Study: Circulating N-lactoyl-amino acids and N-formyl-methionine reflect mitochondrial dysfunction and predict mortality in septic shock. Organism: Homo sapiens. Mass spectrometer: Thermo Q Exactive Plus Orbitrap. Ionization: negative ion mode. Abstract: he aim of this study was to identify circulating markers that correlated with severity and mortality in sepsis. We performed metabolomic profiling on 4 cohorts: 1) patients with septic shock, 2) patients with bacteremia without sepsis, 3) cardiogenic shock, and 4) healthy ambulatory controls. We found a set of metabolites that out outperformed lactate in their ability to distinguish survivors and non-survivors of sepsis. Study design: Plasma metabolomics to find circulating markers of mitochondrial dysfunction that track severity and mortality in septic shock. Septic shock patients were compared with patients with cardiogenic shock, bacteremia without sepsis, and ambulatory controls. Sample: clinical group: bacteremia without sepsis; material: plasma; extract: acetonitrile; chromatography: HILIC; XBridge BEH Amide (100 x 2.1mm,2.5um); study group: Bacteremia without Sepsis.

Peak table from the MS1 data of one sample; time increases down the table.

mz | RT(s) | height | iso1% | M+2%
206.010 | 296 | 6.4e5 | - | -
175.018 | 296 | 1.5e5 | - | -
285.095 | 296 | 1.5e5 | - | -
208.985 | 296 | 1.2e5 | - | -
338.052 | 296 | 1.2e5 | - | -
353.007 | 296 | 1.0e5 | - | -
334.081 | 296 | 9.5e4 | - | -
145.051 | 296 | 6.6e4 | - | -
302.000 | 296 | 6.4e4 | - | -
232.020 | 296 | 4.8e4 | - | -
246.003 | 296 | 4.1e4 | - | -
181.966 | 297 | 2.2e5 | - | -
169.062 | 297 | 1.9e5 | - | -
192.029 | 297 | 1.5e5 | - | -
128.071 | 297 | 1.5e5 | - | -
288.014 | 297 | 1.4e5 | - | -
255.088 | 297 | 9.6e4 | - | -
183.963 | 297 | 6.2e4 | - | -
185.994 | 297 | 5.5e4 | - | -
293.069 | 299 | 4.0e5 | - | -
181.009 | 299 | 1.2e5 | - | -
247.040 | 299 | 7.7e4 | - | -
245.043 | 300 | 2.7e5 | - | -
116.972 | 300 | 2.6e5 | - | -
332.129 | 300 | 1.1e5 | - | -
163.025 | 301 | 8.8e5 | - | -
180.034 | 301 | 6.6e5 | - | -
193.018 | 301 | 5.1e5 | - | -
261.029 | 301 | 5.1e5 | - | -
340.125 | 301 | 3.8e5 | - | -
326.146 | 301 | 3.1e5 | - | -
158.046 | 301 | 2.1e5 | - | -
125.004 | 301 | 1.6e5 | - | -
210.075 | 301 | 1.3e5 | - | -
84.029 | 301 | 6.9e4 | - | -
103.040 | 302 | 7.9e5 | - | -
248.072 | 302 | 7.1e5 | - | -
308.135 | 302 | 6.7e5 | - | -
98.025 | 302 | 6.5e5 | - | -
278.062 | 302 | 6.4e5 | - | -
291.103 | 302 | 6.2e5 | - | -
366.151 | 302 | 5.9e5 | - | -
217.036 | 302 | 5.8e5 | - | -
370.181 | 302 | 4.7e5 | - | -
360.097 | 302 | 3.9e5 | - | -
314.155 | 302 | 3.7e5 | - | -
115.053 | 302 | 3.4e5 | - | -
360.065 | 302 | 3.1e5 | - | -
346.145 | 302 | 2.8e5 | - | -
283.068 | 302 | 2.3e5 | - | -
332.166 | 302 | 2.0e5 | - | -
96.009 | 302 | 1.8e5 | - | -
112.040 | 302 | 1.4e5 | - | -
122.025 | 302 | 8.6e4 | - | -
304.123 | 303 | 7.5e5 | 18 | -
473.718 | 303 | 7.3e5 | - | -
287.052 | 303 | 7.1e5 | - | -
296.135 | 303 | 7.0e5 | - | -
130.051 | 303 | 5.0e5 | - | -
217.048 | 303 | 4.7e5 | - | -
125.007 | 303 | 4.6e5 | - | -
111.020 | 303 | 4.6e5 | - | -
215.042 | 303 | 3.7e5 | - | -
215.022 | 303 | 3.7e5 | - | -
383.687 | 303 | 3.5e5 | - | -
328.107 | 303 | 3.0e5 | - | -
156.078 | 303 | 2.8e5 | - | -
298.160 | 303 | 2.7e5 | - | -
89.021 | 303 | 2.6e5 | - | -
302.155 | 303 | 2.5e5 | - | -
219.045 | 303 | 2.3e5 | - | -
353.120 | 303 | 2.1e5 | - | -
203.067 | 303 | 1.8e5 | - | -
253.081 | 303 | 1.6e5 | - | -
334.127 | 303 | 1.5e5 | - | -
356.158 | 303 | 1.4e5 | - | -
344.135 | 303 | 1.3e5 | - | -
359.139 | 303 | 1.3e5 | - | -
212.033 | 303 | 1.3e5 | - | -
246.981 | 303 | 1.3e5 | - | -
192.034 | 303 | 9.3e4 | - | -
350.155 | 303 | 8.9e4 | - | -
369.121 | 303 | 7.8e4 | - | -
179.047 | 304 | 8.6e5 | - | -
269.088 | 304 | 7.6e5 | 26 | -
225.007 | 304 | 7.0e5 | - | -
122.045 | 304 | 6.0e5 | - | -
185.057 | 304 | 5.8e5 | - | -
259.013 | 304 | 5.8e5 | - | -
241.081 | 304 | 3.8e5 | - | -
278.118 | 304 | 3.2e5 | - | -
456.177 | 304 | 3.1e5 | - | -
264.072 | 304 | 3.0e5 | - | -
179.135 | 304 | 2.7e5 | - | -
202.108 | 304 | 2.5e5 | - | -
476.728 | 304 | 2.2e5 | - | -
243.018 | 304 | 2.1e5 | - | -
178.974 | 304 | 1.4e5 | - | -
201.088 | 304 | 1.1e5 | - | -
156.067 | 304 | 9.7e4 | - | -
